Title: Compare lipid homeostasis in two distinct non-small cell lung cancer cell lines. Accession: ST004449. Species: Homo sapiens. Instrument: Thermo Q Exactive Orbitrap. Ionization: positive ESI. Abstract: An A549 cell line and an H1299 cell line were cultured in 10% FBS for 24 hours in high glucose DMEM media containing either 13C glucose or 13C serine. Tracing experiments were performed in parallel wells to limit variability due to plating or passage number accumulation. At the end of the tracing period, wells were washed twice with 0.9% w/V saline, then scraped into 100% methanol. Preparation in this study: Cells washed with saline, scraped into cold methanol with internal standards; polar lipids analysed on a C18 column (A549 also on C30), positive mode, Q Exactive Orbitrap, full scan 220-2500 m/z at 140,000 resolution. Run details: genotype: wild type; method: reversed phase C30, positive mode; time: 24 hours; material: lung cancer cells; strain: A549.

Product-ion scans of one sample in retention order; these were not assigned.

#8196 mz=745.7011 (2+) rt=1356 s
59.060 4
60.081 13
105.070 48
106.073 8
117.070 10
122.097 6
131.086 18
145.101 5
159.117 4
355.298 15
356.306 5
367.297 6
384.326 100
385.328 39
386.341 37
387.344 54
401.353 71
402.356 19
403.367 9
404.370 10
665.596 17
668.610 10

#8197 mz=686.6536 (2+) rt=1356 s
95.085 3
105.070 94
106.073 18
109.101 3
117.070 15
122.096 10
131.085 21
132.089 5
145.100 6
355.299 6
356.303 7
358.310 5
368.301 3
384.325 40
385.328 57
386.341 96
387.344 100
401.352 12
402.355 17
403.369 12
404.371 17
668.614 4

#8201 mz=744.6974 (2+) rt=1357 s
58.065 3
59.061 6
60.056 5
60.081 18
95.086 3
105.070 50
117.070 9
122.096 11
131.085 13
201.164 4
355.298 12
367.298 3
382.310 6
384.326 81
386.341 100
399.337 5
400.359 6
401.353 34
403.369 24
417.343 5
663.582 5
667.615 11

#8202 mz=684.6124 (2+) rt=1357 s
100.112 37
101.115 13
105.070 65
106.073 11
117.070 24
118.073 9
131.085 37
132.089 9
145.101 16
355.298 9
356.302 19
365.360 12
381.383 17
382.386 37
383.390 52
384.326 79
384.391 20
385.329 100
386.341 20
401.354 24
402.355 33
648.640 51

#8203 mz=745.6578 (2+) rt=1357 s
60.081 13
91.999 7
105.070 56
106.073 6
117.070 15
122.096 8
131.085 19
145.101 10
187.148 5
355.297 17
384.326 100
385.329 36
386.341 48
387.344 51
401.353 67
401.410 6
402.356 21
403.369 11
404.372 10
664.581 9
665.596 17
668.611 9

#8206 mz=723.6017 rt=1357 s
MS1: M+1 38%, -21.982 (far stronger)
58.013 2
59.049 4
59.061 2
105.894 2
141.171 3
254.194 2
584.415 3
616.558 3
639.050 4
699.433 3
723.599 100

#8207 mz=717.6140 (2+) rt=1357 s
105.070 98
106.073 8
117.070 18
122.096 20
131.085 26
143.085 9
145.101 9
355.299 13
372.326 19
382.310 23
384.326 100
385.329 29
386.341 36
387.345 50
399.334 20
400.319 20
401.353 38
402.357 16
403.368 11
404.370 15
417.347 25
663.578 10

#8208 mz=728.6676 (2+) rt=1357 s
86.038 3
100.112 3
105.070 33
117.070 13
122.096 6
131.085 23
145.101 7
174.113 4
187.149 4
189.813 3
194.660 3
215.178 4
333.420 4
355.297 13
367.297 4
384.326 100
386.342 28
401.352 43
403.373 5
579.795 4
647.633 6
665.597 10

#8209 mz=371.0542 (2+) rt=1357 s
57.070 3
71.085 4
91.057 3
101.060 7
111.044 13
116.968 46
118.983 3
129.055 18
134.403 1
134.979 4
147.065 8
159.015 4
184.856 4
195.036 100
199.189 2
268.950 7
268.975 1
285.010 3
310.996 4
325.328 3
329.007 6
371.054 2

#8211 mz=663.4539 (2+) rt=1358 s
57.070 6
57.622 3
100.112 40
117.138 9
125.319 3
129.745 3
140.511 4
214.499 4
215.053 5
358.670 4
364.358 18
381.384 63
383.140 20
439.204 60
495.266 100
551.327 35
607.388 7
645.628 23

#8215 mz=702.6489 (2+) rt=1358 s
95.085 6
105.070 38
106.073 7
117.070 20
118.073 5
122.097 9
131.086 28
132.089 6
145.101 10
159.117 4
173.132 4
187.148 4
355.299 14
356.302 12
358.310 20
367.299 6
368.301 6
384.326 90
385.329 100
401.352 36
402.356 43
666.600 14

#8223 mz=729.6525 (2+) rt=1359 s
105.070 59
117.070 27
122.096 6
131.085 33
145.101 12
173.132 6
187.148 5
355.298 11
367.294 6
383.331 8
384.325 100
385.329 35
386.341 46
387.343 8
401.352 34
402.357 14
403.367 8
412.357 69
429.384 29
473.215 5
666.597 6
693.626 8

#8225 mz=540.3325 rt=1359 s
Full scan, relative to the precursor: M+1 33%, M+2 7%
51.036 58
67.940 83
333.970 82
366.262 96
402.813 100
434.439 89
463.912 96
475.557 83
530.655 89

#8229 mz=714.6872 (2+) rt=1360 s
91.999 2
95.085 2
98.418 1
105.070 54
106.073 2
117.070 2
122.096 6
131.086 3
145.101 2
358.306 2
384.325 8
385.329 5
386.341 100
387.349 2
401.351 2
403.369 14
414.373 10
415.376 11
431.397 2
432.405 2
544.146 2
744.027 2

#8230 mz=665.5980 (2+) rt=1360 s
55.054 1
57.070 1
67.054 1
81.070 2
81.561 1
83.086 5
95.085 1
100.112 92
105.070 2
109.101 1
117.070 2
117.139 21
121.452 1
131.085 1
209.672 1
294.279 1
364.356 22
366.373 24
381.384 100
383.399 92
384.326 4
647.644 67

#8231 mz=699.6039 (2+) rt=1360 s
91.998 8
105.000 8
105.070 100
109.101 7
117.070 27
122.096 23
131.085 35
143.086 14
145.101 9
155.086 10
201.163 8
355.297 19
382.310 49
384.326 99
399.337 37
400.314 12
400.357 25
401.304 9
401.352 48
417.345 25
663.576 8
719.693 9

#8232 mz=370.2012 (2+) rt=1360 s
62.330 1
75.716 1
83.599 1
84.081 8
86.060 4
95.218 2
102.495 1
107.049 2
110.059 2
121.064 2
133.065 3
198.185 4
199.188 4
207.960 1
287.168 2
325.329 8
328.153 9
352.191 4
370.201 100

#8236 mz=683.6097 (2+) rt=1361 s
83.085 4
95.086 5
100.112 60
101.115 21
105.070 29
117.070 18
117.139 12
122.096 4
131.085 22
145.101 10
355.298 15
364.357 10
365.361 22
366.364 13
367.300 5
381.384 43
382.387 100
383.390 62
384.325 99
386.340 6
401.352 31
647.635 93

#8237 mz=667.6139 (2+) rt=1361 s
100.112 58
101.115 17
105.070 90
117.070 12
117.139 10
122.096 9
131.085 14
145.101 8
365.361 9
366.367 6
367.372 12
368.379 7
381.382 21
382.387 29
383.393 31
384.326 50
384.402 37
385.405 22
386.341 100
401.349 6
403.365 8
649.652 44

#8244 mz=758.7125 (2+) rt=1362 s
74.096 100
91.997 6
105.070 47
117.070 12
122.097 6
131.086 11
140.259 5
145.101 7
251.770 5
355.298 10
374.075 5
384.325 65
386.342 23
401.351 33
412.355 6
413.522 6
414.372 84
420.159 6
431.399 19
484.910 5
695.644 7
697.964 6

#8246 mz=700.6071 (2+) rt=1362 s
55.018 10
89.005 12
105.070 100
106.073 18
122.096 23
131.086 19
139.360 9
143.016 23
202.166 9
262.116 9
272.609 10
304.099 12
355.298 10
384.326 45
385.329 42
386.341 61
400.341 11
401.356 36
402.356 20
417.350 9
447.990 10
633.167 9

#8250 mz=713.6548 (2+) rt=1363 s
102.939 3
105.070 68
117.070 10
121.521 3
122.096 7
131.085 15
145.102 4
155.213 3
173.133 4
209.630 3
355.298 10
362.448 3
384.325 47
386.341 15
387.342 4
401.352 17
412.362 6
414.372 100
431.397 12
478.309 4
482.951 4
655.828 4

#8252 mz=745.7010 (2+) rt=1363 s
59.049 6
60.081 13
91.991 8
105.070 44
106.073 8
117.070 15
122.096 12
131.085 20
145.101 9
187.149 7
355.299 15
382.309 6
384.326 100
385.329 41
386.340 49
387.344 49
401.352 57
402.354 22
403.369 7
404.370 13
665.597 12
668.612 6

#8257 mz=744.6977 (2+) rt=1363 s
59.049 3
59.061 9
60.056 5
60.081 11
91.991 4
105.070 50
117.069 10
122.096 9
131.086 15
143.085 4
355.299 15
367.298 4
382.311 5
384.326 77
386.341 100
399.337 6
400.358 5
401.352 35
403.369 24
414.374 4
663.579 4
667.613 7

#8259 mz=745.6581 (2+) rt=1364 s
60.081 9
81.069 5
91.999 6
105.070 44
106.073 8
117.070 12
122.097 9
131.086 17
145.101 6
355.298 10
356.299 6
367.300 5
384.326 100
385.328 30
386.342 43
387.344 40
401.353 55
402.352 17
403.366 9
404.371 14
665.598 20
668.617 6

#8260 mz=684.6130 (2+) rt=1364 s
100.112 41
101.115 20
105.070 65
117.070 30
131.086 29
132.089 7
145.101 10
355.298 11
356.300 14
365.362 15
366.363 12
367.297 7
381.381 14
382.386 49
383.390 42
384.326 75
384.392 19
385.329 100
386.341 15
401.353 24
402.354 30
648.638 53

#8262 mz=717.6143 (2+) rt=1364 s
105.070 100
106.073 10
117.070 20
122.096 12
131.085 23
145.101 11
355.301 18
359.312 7
372.327 26
382.310 14
384.325 93
385.329 35
386.341 34
387.345 46
399.336 16
400.320 18
401.351 38
402.354 8
403.368 10
417.346 31
663.580 7
681.594 7

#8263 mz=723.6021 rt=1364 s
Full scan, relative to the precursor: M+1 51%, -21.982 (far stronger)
59.049 5
59.061 6
111.112 2
173.893 3
231.000 3
250.011 2
256.064 3
272.303 3
376.355 3
413.128 3
717.064 3
723.599 100

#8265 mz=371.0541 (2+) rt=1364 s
57.070 5
71.085 3
91.058 2
101.060 8
111.044 11
116.968 45
118.983 2
129.054 16
134.979 2
147.065 7
152.989 3
184.856 3
192.897 4
195.036 100
199.189 2
268.950 8
285.008 2
310.996 5
325.329 2
329.006 4
329.157 2
371.054 2

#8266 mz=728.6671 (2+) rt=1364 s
81.070 3
83.085 4
91.992 6
100.112 5
105.070 32
117.070 11
131.085 17
143.085 3
145.101 9
159.117 4
214.228 3
214.592 3
339.171 3
355.300 15
382.389 5
384.326 100
386.342 34
401.353 41
529.935 3
647.629 6
665.598 7
673.495 4

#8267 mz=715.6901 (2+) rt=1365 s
54.874 3
59.060 6
66.383 4
105.070 75
106.073 18
111.818 4
122.096 11
131.042 4
131.085 7
315.857 5
384.324 16
385.329 8
386.341 83
387.344 100
398.343 6
402.356 6
403.368 11
404.369 15
414.372 7
415.373 16

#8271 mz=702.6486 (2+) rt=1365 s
105.070 39
106.073 6
117.070 19
118.073 5
122.096 8
131.085 22
132.089 6
145.101 9
159.117 5
173.132 4
187.148 4
201.164 4
355.299 13
356.302 13
358.310 18
368.302 6
375.336 4
384.325 81
385.329 100
401.352 35
402.355 49
666.600 15

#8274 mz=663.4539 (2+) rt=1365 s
57.070 10
59.049 4
83.085 4
100.112 37
117.139 6
120.960 4
131.920 4
139.032 5
214.660 4
215.213 5
327.077 5
364.357 18
381.384 81
383.139 18
383.397 5
396.537 5
423.390 4
439.202 53
495.266 100
551.330 42
607.398 9
645.628 23

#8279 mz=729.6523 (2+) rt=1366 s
95.086 7
105.070 61
117.069 21
122.096 7
131.085 35
145.101 13
169.101 4
173.132 6
187.148 8
355.300 17
383.330 6
384.325 100
385.329 29
386.341 45
387.344 10
401.351 48
402.355 11
403.368 5
412.357 71
429.380 28
693.628 9
739.999 4

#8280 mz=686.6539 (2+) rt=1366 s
95.085 4
105.070 89
106.073 15
117.070 12
118.073 3
122.096 12
131.085 14
132.089 4
145.102 5
215.179 3
355.299 5
356.302 8
358.307 3
384.325 36
385.329 47
386.341 89
387.345 100
401.351 11
402.355 15
403.369 11
404.371 15
668.614 4

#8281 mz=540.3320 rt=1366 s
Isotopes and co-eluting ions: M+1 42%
84.060 93
128.124 77
233.080 84
370.085 100

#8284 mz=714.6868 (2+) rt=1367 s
105.070 49
106.073 3
108.986 1
117.070 3
122.097 7
131.086 1
145.100 2
271.849 2
355.300 2
358.313 1
384.325 10
385.329 7
386.341 100
387.345 3
401.353 2
402.356 2
403.367 20
414.371 14
415.376 14
432.405 1
575.980 1
733.216 1

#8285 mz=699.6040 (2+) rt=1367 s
91.991 9
105.000 9
105.070 70
117.070 17
122.096 22
129.069 6
131.086 24
143.086 6
145.101 8
171.115 6
328.472 6
355.298 15
367.299 6
382.311 34
384.326 100
399.337 23
400.313 10
400.357 20
401.351 38
417.346 12
492.782 6
663.584 16

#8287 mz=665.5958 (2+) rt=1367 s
55.054 2
57.070 1
59.049 2
83.085 4
95.085 2
100.112 90
105.070 2
112.609 1
117.138 19
131.085 2
269.057 1
294.278 2
364.357 22
366.372 25
381.383 100
383.399 93
384.326 5
548.050 1
553.323 1
588.573 1
629.632 2
647.644 69

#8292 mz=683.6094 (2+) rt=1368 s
83.085 5
100.112 72
101.115 23
105.070 30
117.070 16
117.138 11
118.142 4
131.085 24
145.101 8
201.163 4
355.299 12
364.357 10
365.360 25
366.364 16
367.299 5
381.383 47
382.387 94
383.390 66
384.326 100
386.340 7
401.353 32
647.635 100

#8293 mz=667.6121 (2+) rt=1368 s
100.112 72
101.116 13
105.070 98
117.070 12
117.139 13
122.096 8
131.085 20
145.101 5
355.299 7
365.360 6
366.366 7
367.374 13
381.383 17
382.388 30
383.393 31
384.327 41
384.402 40
385.405 26
386.341 100
401.352 6
403.362 6
649.650 46

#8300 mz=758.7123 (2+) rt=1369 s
58.065 7
74.096 100
97.401 5
105.070 55
117.069 9
122.096 6
131.086 16
165.429 4
174.407 5
180.913 5
184.073 6
292.579 4
355.298 10
384.326 71
386.342 24
401.352 34
414.320 6
414.373 85
431.400 16
439.325 5
638.775 5
695.645 6

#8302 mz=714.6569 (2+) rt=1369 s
58.065 2
105.070 55
106.073 3
117.069 3
122.096 6
131.085 3
138.134 2
187.147 2
340.462 2
356.304 2
358.308 2
384.326 8
385.328 9
386.341 100
396.838 2
401.352 3
402.357 3
403.367 16
414.372 11
415.376 15
431.401 2
696.176 2

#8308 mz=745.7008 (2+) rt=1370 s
60.056 5
60.081 13
105.070 46
106.073 6
117.070 11
122.096 7
131.085 19
145.101 10
215.179 4
355.298 14
367.299 5
384.326 100
385.328 35
386.340 32
387.345 47
401.353 56
402.352 16
403.367 9
404.370 10
665.595 18
668.621 5
695.291 5

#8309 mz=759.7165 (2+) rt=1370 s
58.065 6
59.061 100
74.096 58
89.668 4
97.076 5
103.120 5
105.070 27
106.073 6
117.070 5
121.212 5
131.086 7
173.349 5
174.578 5
272.628 5
354.931 5
384.325 19
385.328 19
401.354 5
402.356 11
414.373 29
415.376 29
563.873 6

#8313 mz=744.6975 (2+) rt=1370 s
59.060 9
60.056 6
60.081 15
105.070 55
117.070 7
122.096 8
131.085 11
145.101 4
159.117 3
184.073 4
187.148 4
355.298 11
367.297 5
382.309 8
384.325 72
386.341 100
399.336 7
400.358 5
401.352 36
403.368 24
663.577 6
667.608 10

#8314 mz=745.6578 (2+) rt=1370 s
60.056 6
60.081 18
105.070 58
106.073 7
117.070 16
122.097 10
131.085 15
145.101 8
215.429 5
355.299 15
384.326 100
385.328 39
386.341 45
387.344 50
401.353 60
402.355 22
403.370 9
404.370 12
664.589 6
665.594 19
668.612 7
682.592 5

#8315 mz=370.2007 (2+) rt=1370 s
67.934 1
70.065 4
84.081 10
86.060 3
96.081 2
107.049 2
110.059 3
126.091 2
131.050 1
174.482 2
181.850 2
198.185 3
199.189 3
229.052 1
272.534 2
281.801 2
282.391 2
325.329 11
328.153 8
352.188 5
370.201 100
386.807 2

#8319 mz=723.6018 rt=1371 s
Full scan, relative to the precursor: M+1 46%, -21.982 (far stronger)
59.049 3
59.060 3
91.991 2
199.096 2
214.882 2
219.963 3
382.652 2
546.404 2
723.599 100

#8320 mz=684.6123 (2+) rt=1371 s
100.112 40
101.115 15
105.070 65
106.073 11
117.070 30
131.086 33
132.089 8
145.101 15
272.206 8
355.297 11
356.301 11
366.366 13
381.381 14
382.387 46
383.389 46
384.325 100
384.391 22
385.329 100
386.340 23
401.350 34
402.356 47
648.639 56

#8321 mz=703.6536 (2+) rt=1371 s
105.070 41
106.073 11
117.070 16
118.073 7
122.096 6
131.086 21
132.089 11
145.101 8
146.104 5
355.301 9
356.303 10
357.306 7
358.310 16
359.314 18
368.302 5
384.325 42
385.329 100
386.332 55
401.353 20
402.355 42
403.358 29
667.605 13

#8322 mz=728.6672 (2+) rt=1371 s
105.070 35
117.070 12
122.096 4
131.086 14
145.101 6
155.791 4
272.507 4
316.513 4
324.666 3
355.298 11
355.769 4
356.305 4
367.298 4
382.386 4
384.326 100
386.341 32
390.217 5
401.351 48
403.369 8
413.993 4
647.627 4
665.597 9

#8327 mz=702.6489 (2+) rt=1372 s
95.085 4
105.070 35
106.073 7
117.070 19
118.073 4
122.096 5
131.085 23
132.089 8
143.085 3
145.101 8
187.148 4
355.299 12
356.303 15
358.309 18
367.299 4
368.304 6
375.337 5
384.325 77
385.329 100
401.352 38
402.356 45
666.600 14

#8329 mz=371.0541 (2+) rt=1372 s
57.070 3
71.085 3
91.057 2
101.060 9
111.044 12
116.968 44
118.984 2
129.054 18
134.978 4
147.065 8
152.989 2
159.015 3
184.856 3
192.897 2
195.036 100
199.188 2
268.949 7
285.009 3
310.996 5
325.329 3
329.007 5
329.157 2

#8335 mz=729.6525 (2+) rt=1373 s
83.085 5
105.070 62
117.070 30
122.096 9
131.085 34
145.101 14
173.133 6
187.148 5
355.299 15
383.329 9
384.326 100
385.328 30
386.342 36
387.345 8
395.328 6
401.352 51
402.355 17
403.368 8
412.356 65
429.383 30
666.599 6
693.617 5

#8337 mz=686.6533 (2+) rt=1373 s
81.070 3
95.086 4
105.070 89
106.073 16
117.070 12
118.073 3
122.096 11
131.086 15
132.089 4
145.101 5
159.117 3
355.299 7
356.303 7
358.309 6
384.326 39
385.329 49
386.341 89
387.344 100
401.353 14
402.356 14
403.368 13
404.371 15

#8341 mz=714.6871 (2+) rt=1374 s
58.065 2
60.378 1
83.085 1
105.070 48
106.073 3
117.070 4
122.096 4
131.085 5
300.195 1
355.296 2
358.311 2
369.310 1
384.326 8
385.330 7
386.341 100
387.344 2
401.352 4
402.356 2
403.367 15
414.374 10
415.376 13
580.905 2

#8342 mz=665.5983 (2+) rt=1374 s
55.054 2
81.070 1
83.086 6
85.101 1
95.086 2
100.112 99
105.070 3
117.070 1
117.139 22
131.085 1
284.295 2
304.592 1
364.357 22
366.372 24
381.383 91
383.399 100
384.326 4
463.477 1
484.303 1
629.630 1
641.160 1
647.644 61

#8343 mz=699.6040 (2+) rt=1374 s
105.001 7
105.070 96
117.070 17
120.081 7
122.096 17
125.967 6
131.085 19
143.085 6
145.101 8
155.085 9
353.284 6
355.297 17
382.310 44
384.326 100
399.337 22
400.313 8
400.357 23
401.352 47
417.347 19
451.434 7
663.584 11
681.592 9

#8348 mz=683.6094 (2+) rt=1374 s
83.085 6
100.112 61
101.115 15
105.070 33
117.070 13
117.139 11
122.096 4
131.085 20
145.101 7
201.164 4
355.297 13
364.357 10
365.360 24
366.364 14
367.299 7
381.384 37
382.387 87
383.390 55
384.326 100
386.340 4
401.352 27
647.634 89

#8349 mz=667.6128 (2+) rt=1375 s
83.085 7
100.112 68
101.115 17
105.070 100
117.070 14
117.139 15
131.085 16
145.102 9
355.299 10
365.360 11
366.365 9
367.375 14
368.380 8
381.384 22
382.387 41
383.392 41
384.326 44
384.402 36
385.405 28
386.341 95
401.353 7
649.654 51

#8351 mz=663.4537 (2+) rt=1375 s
54.829 4
55.406 3
57.070 9
59.689 3
84.929 3
100.112 40
108.939 3
110.466 3
117.138 10
174.396 4
174.439 4
246.510 4
254.045 4
364.356 18
381.383 67
383.141 20
383.397 5
439.203 50
495.265 100
551.327 36
607.388 9
645.630 21

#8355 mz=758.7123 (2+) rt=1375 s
54.190 4
58.065 7
74.096 100
74.385 3
105.070 39
117.070 7
122.096 9
131.085 9
145.509 4
183.256 4
187.148 5
215.376 3
215.397 5
238.653 4
272.263 4
355.299 10
384.326 64
386.339 12
401.351 29
414.372 82
429.377 4
431.398 17
